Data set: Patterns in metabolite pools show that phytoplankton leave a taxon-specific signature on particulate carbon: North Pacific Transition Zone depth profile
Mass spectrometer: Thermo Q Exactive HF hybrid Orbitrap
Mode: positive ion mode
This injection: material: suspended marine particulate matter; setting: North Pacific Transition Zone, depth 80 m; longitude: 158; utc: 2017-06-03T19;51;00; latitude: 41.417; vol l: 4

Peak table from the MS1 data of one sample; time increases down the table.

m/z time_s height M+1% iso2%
229.144 108 3.6e4 - -
149.117 109 7.3e4 - -
304.285 109 6.8e4 - -
73.065 109 5.0e4 - -
107.086 109 5.0e4 - -
152.047 109 4.7e4 - -
197.117 109 4.6e4 - -
345.211 109 3.8e4 - -
147.055 109 3.8e4 - -
520.332 109 3.4e4 - -
71.061 109 3.2e4 - -
169.122 109 3.1e4 - -
109.102 110 1.8e5 - -
222.149 110 5.3e4 - -
216.196 110 3.7e4 - -
133.076 110 3.3e4 - -
423.275 111 3.6e4 - -
476.307 112 9.4e4 - -
339.621 112 4.7e4 - -
432.280 113 2.4e5 18 -
193.144 113 1.2e5 - -
283.165 113 6.9e4 - -
210.170 113 6.6e4 - -
265.143 113 6.0e4 - -
245.186 113 5.0e4 - -
231.143 113 4.5e4 - -
326.925 113 3.7e4 - -
147.977 113 3.6e4 - -
229.118 113 3.5e4 - -
162.091 113 3.3e4 - -
323.175 114 3.5e4 - -
158.096 114 3.1e4 - -
135.102 115 2.2e5 - -
230.248 115 1.6e5 - -
190.032 115 9.7e4 - -
152.128 115 5.1e4 - -
344.207 115 3.7e4 - -
218.129 115 3.4e4 - -
211.300 115 3.3e4 - -
198.185 116 8.7e4 - -
243.207 116 6.4e4 - -
158.118 116 5.7e4 - -
180.175 116 4.6e4 - -
289.249 116 3.9e4 - -
73.077 116 3.8e4 - -
305.243 117 1.2e5 - -
191.031 117 4.9e4 - -
207.059 117 4.3e4 - -
398.994 117 3.6e4 - -
155.118 117 3.5e4 - -
196.133 117 3.3e4 - -
298.165 117 3.3e4 - -
327.201 118 1.3e5 34 -
117.070 118 3.1e4 - -
262.144 118 6.7e4 - -
98.097 118 3.1e4 - -
185.117 119 5.9e4 - -
313.044 119 4.5e4 - -
153.139 119 3.8e4 - -
165.139 119 3.6e4 - -
109.065 119 3.2e4 - -
268.154 119 3.2e4 - -
213.094 120 1.3e5 - -
539.712 120 3.9e4 - -
318.170 120 3.4e4 - -
93.045 120 3.4e4 - -
192.159 121 1.9e5 - -
143.107 121 9.2e4 - -
125.096 121 4.6e4 - -
272.150 121 4.1e4 - -
301.115 122 8.8e4 - -
418.264 122 4.2e4 - -
434.669 122 3.3e4 - -
123.092 123 1.8e5 - -
302.196 123 1.4e5 - -
174.149 123 1.0e5 - -
167.107 123 9.3e4 - -
402.137 123 7.0e4 - -
156.138 123 5.5e4 - -
176.118 123 4.3e4 - -
212.164 125 1.5e5 - -
231.170 125 5.8e4 - -
148.039 125 3.4e4 - -
230.175 126 1.0e5 - -
343.295 126 5.4e4 - -
204.113 126 4.0e4 - -
374.239 126 4.0e4 - -
307.154 126 3.8e4 - -
275.143 126 3.6e4 - -
366.211 126 3.3e4 - -
164.118 127 5.1e4 - -
166.117 127 4.1e4 - -
227.212 127 3.8e4 - -
158.081 127 3.8e4 - -
153.139 127 3.4e4 - -
152.118 127 3.2e4 - -
117.102 128 8.2e4 - -
400.973 128 4.5e4 - -
453.343 128 4.4e4 - -
193.002 128 3.7e4 - -
256.263 128 3.4e4 - -
314.908 128 3.1e4 - -
143.058 129 5.6e4 - -
339.920 129 4.9e4 - -
286.165 129 4.7e4 - -
238.914 129 4.4e4 - -
227.522 129 3.3e4 - -
160.133 130 5.5e4 - -
356.938 130 5.2e4 - -
133.086 130 6.0e4 - -
253.191 130 5.5e4 - -
330.264 130 3.2e4 - -
326.844 131 1.5e5 - -
318.191 131 6.8e4 - -
96.058 131 4.6e4 - -
240.171 131 4.5e4 - -
234.912 131 4.2e4 - -
269.035 131 3.6e4 - -
331.201 131 3.2e4 - -
279.019 131 3.1e4 - -
135.097 132 7.3e4 - -
138.091 132 5.5e4 - -
167.118 132 4.7e4 - -
111.081 132 4.4e4 - -
446.865 132 4.4e4 - -
186.222 132 3.3e4 - -
143.067 132 3.1e4 - -
127.075 133 8.3e4 - -
172.097 133 7.8e4 - -
244.263 133 7.0e4 - -
198.053 134 2.4e5 - -
222.053 134 1.8e5 - -
155.107 134 1.2e5 - -
210.106 134 5.7e4 - -
150.091 134 4.6e4 - -
288.144 134 4.3e4 - -
174.103 134 3.8e4 - -
123.081 135 2.3e5 - -
129.070 135 9.6e4 - -
106.065 135 4.9e4 - -
206.129 135 3.8e4 - -
301.176 135 3.8e4 - -
263.168 135 3.4e4 - -
126.091 136 1.4e5 - -
198.149 136 1.3e5 - -
117.070 136 1.2e5 - -
223.094 136 9.9e4 - -
121.065 136 9.5e4 - -
216.159 136 7.9e4 - -
246.170 136 7.2e4 - -
251.985 136 4.2e4 - -
73.077 136 3.5e4 - -
132.081 136 3.2e4 - -
264.159 137 1.4e5 - -
170.092 137 5.7e4 - -
140.107 137 4.2e4 - -
109.065 137 4.1e4 - -
217.155 137 4.1e4 - -
187.144 138 2.4e5 - -
262.165 138 1.8e5 - -
180.102 138 9.9e4 - -
164.082 138 8.7e4 - -
135.080 138 8.2e4 - -
178.097 138 7.7e4 - -
362.217 138 7.5e4 - -
142.123 138 6.8e4 - -
219.142 138 5.9e4 - -
295.165 138 5.8e4 - -
195.113 138 5.2e4 - -
147.055 138 5.1e4 - -
237.123 138 5.1e4 - -
202.108 138 4.8e4 - -
300.192 139 2.5e5 - -
164.107 139 2.3e5 - -
201.112 139 2.2e5 - -
211.144 139 2.2e5 - -
152.082 139 2.1e5 - -
139.087 139 2.1e5 - -
286.128 139 2.0e5 - -
110.060 139 1.9e5 - -
154.077 139 1.8e5 - -
95.086 139 1.7e5 - -
105.070 139 1.7e5 - -
89.060 139 1.7e5 - -
210.112 139 1.4e5 - -
170.118 139 1.4e5 - -
148.087 139 1.4e5 - -
204.123 139 1.3e5 - -
300.181 139 1.3e5 - -
280.154 139 1.2e5 - -
196.144 139 1.2e5 - -
263.111 139 1.2e5 - -
189.113 139 1.1e5 - -
316.285 139 1.1e5 - -
193.109 139 1.0e5 - -
137.071 139 1.0e5 - -
169.086 139 9.5e4 - -
166.086 139 9.0e4 - -
176.082 139 8.5e4 - -
276.171 139 7.9e4 - -
205.109 139 7.7e4 - -
231.124 139 7.3e4 - -
187.097 139 7.3e4 - -
152.071 139 7.2e4 - -
190.097 139 7.1e4 - -
175.098 139 7.1e4 - -
256.165 139 6.6e4 - -
203.139 139 6.4e4 - -
246.134 139 6.3e4 - -
254.139 139 5.8e4 - -
209.128 139 5.7e4 - -
176.118 139 5.5e4 - -
152.107 139 5.5e4 - -
134.118 139 5.4e4 - -
149.071 139 5.4e4 - -
174.113 139 5.3e4 - -
114.055 139 5.2e4 - -
208.108 139 5.2e4 - -
225.123 139 5.2e4 - -
221.129 139 5.1e4 - -
155.118 139 5.0e4 - -
139.075 139 4.9e4 - -
209.103 139 4.8e4 - -
244.119 139 4.7e4 - -
218.103 139 4.4e4 - -
141.091 139 3.9e4 - -
278.139 139 3.8e4 - -
183.113 139 3.8e4 - -
315.301 140 1.8e5 - -
270.134 140 1.6e5 - -
142.098 140 1.4e5 - -
191.093 140 1.2e5 - -
112.076 140 1.2e5 - -
173.128 140 1.0e5 - -
197.122 140 1.0e5 - -
156.102 140 9.1e4 - -
314.180 140 8.8e4 - -
93.070 140 8.6e4 - -
232.119 140 8.4e4 - -
169.097 140 8.0e4 - -
298.165 140 7.0e4 - -
120.081 140 6.9e4 - -
196.108 140 6.4e4 - -
144.102 140 6.3e4 - -
190.072 140 6.2e4 - -
280.176 140 5.9e4 - -
226.107 140 5.6e4 - -
166.109 140 5.6e4 - -
281.150 140 5.1e4 - -
128.107 140 5.0e4 - -
169.108 140 3.4e4 - -
187.004 140 1.1e5 - -
380.174 140 1.0e5 - -
259.255 140 9.3e4 - -
330.264 140 7.2e4 - -
422.184 140 6.6e4 - -
154.086 140 5.5e4 - -
164.093 140 4.9e4 - -
126.055 140 4.9e4 - -
95.050 140 3.4e4 - -
394.189 141 8.9e4 - -
276.093 141 5.3e4 - -
69.045 142 2.0e5 - -
165.071 142 8.7e4 - -
197.128 142 5.8e4 - -
657.255 142 5.7e4 - -
113.084 142 4.5e4 - -
176.093 142 4.1e4 - -
181.031 142 4.1e4 - -
467.134 142 3.3e4 - -
274.057 143 7.3e4 - -
102.075 143 7.3e4 - -
147.113 143 5.8e4 - -
241.105 143 5.4e4 - -
143.067 143 4.9e4 - -
143.048 143 4.5e4 - -
144.077 143 4.5e4 - -
578.274 143 4.2e4 - -
411.216 143 4.0e4 - -
161.096 143 3.9e4 - -
168.088 143 3.9e4 - -
227.518 143 3.6e4 - -
122.006 143 3.5e4 - -
245.150 143 3.4e4 - -
193.002 143 3.3e4 - -
124.041 144 1.9e5 - -
166.046 144 9.9e4 - -
188.128 144 8.9e4 - -
336.147 144 4.6e4 - -
179.054 144 3.3e4 - -
225.207 145 2.1e5 - -
328.624 145 1.2e5 - -
199.144 145 6.6e4 - -
229.118 145 5.7e4 - -
277.088 145 5.2e4 - -
177.077 145 4.6e4 - -
111.075 145 4.0e4 - -
192.138 145 3.5e4 - -
432.238 145 3.1e4 - -
656.253 146 1.9e5 - -
151.035 146 5.7e4 - -
339.621 146 4.5e4 - -
82.014 146 4.3e4 - -
156.113 146 3.3e4 - -
172.110 146 3.3e4 - -
213.094 147 1.7e5 - -
323.175 147 4.9e4 - -
115.557 147 3.9e4 - -
117.102 147 3.6e4 - -
136.112 147 3.6e4 - -
129.139 148 5.6e4 - -
329.125 148 5.1e4 - -
136.062 148 4.8e4 - -
214.127 148 4.0e4 - -
89.035 148 3.9e4 - -
280.121 148 3.8e4 - -
551.209 148 3.4e4 - -
126.078 149 1.1e5 - -
167.045 149 6.9e4 - -
446.168 149 6.5e4 - -
158.081 149 4.8e4 - -
279.159 149 4.7e4 - -
362.067 149 4.4e4 - -
249.185 149 4.4e4 - -
152.107 149 4.2e4 - -
230.248 149 3.3e4 - -
107.049 150 3.8e4 - -
89.071 151 1.4e5 - -
256.300 151 5.0e4 - -
73.077 151 3.4e4 - -
96.045 152 1.1e5 - -
244.154 152 6.4e4 - -
166.083 152 3.6e4 - -
226.211 152 3.2e4 - -
434.669 153 5.7e4 - -
64.065 154 3.2e4 - -
399.394 155 3.3e4 - -
100.051 156 3.6e4 - -
71.061 156 3.2e4 - -
357.098 157 7.4e4 - -
124.112 157 6.1e4 - -
135.097 157 4.2e4 - -
115.050 157 3.9e4 - -
227.514 157 3.2e4 - -
540.711 157 3.1e4 - -
242.223 158 1.0e5 - -
119.086 159 1.5e5 - -
151.091 159 1.1e5 - -
434.168 159 9.3e4 - -
314.186 159 9.1e4 - -
155.107 159 3.7e4 - -
149.107 159 3.5e4 - -
212.895 160 3.5e4 - -
123.055 162 1.8e5 - -
82.066 162 1.1e5 - -
101.079 162 4.4e4 - -
152.107 163 3.1e4 - -
94.547 164 5.8e4 - -
269.035 165 4.0e4 - -
126.055 165 3.3e4 - -
251.985 166 4.2e4 - -
192.096 166 3.7e4 - -
242.158 166 3.5e4 - -
97.040 167 2.3e5 - -
195.123 167 5.7e4 - -
314.908 167 4.1e4 - -
434.669 169 3.8e4 - -
189.002 170 3.6e4 - -
384.221 170 1.2e5 - -
315.191 170 4.0e4 - -
328.202 170 3.2e4 - -
140.107 170 3.1e4 - -
243.149 171 7.3e4 - -
108.056 171 4.3e4 - -
279.019 171 3.8e4 - -
244.133 171 3.8e4 - -
149.107 171 3.3e4 - -
187.097 171 3.2e4 - -
84.058 173 9.3e4 - -
63.058 173 5.3e4 - -
166.117 173 3.9e4 - -
197.122 174 3.3e4 - -
168.096 175 2.2e5 - -
339.621 175 5.9e4 - -
167.118 175 5.3e4 - -
366.210 175 4.9e4 - -
209.129 175 3.6e4 - -
170.129 175 3.4e4 - -
203.129 176 3.5e4 - -
152.118 176 3.4e4 - -
262.144 176 3.3e4 - -
190.050 177 3.7e4 - -
156.138 178 3.6e4 - -
173.128 179 3.2e4 - -
131.082 180 8.7e4 - -
181.134 180 3.8e4 - -
281.888 180 3.4e4 - -
155.107 181 3.3e4 - -
432.238 181 3.2e4 - -
193.002 181 3.8e4 - -
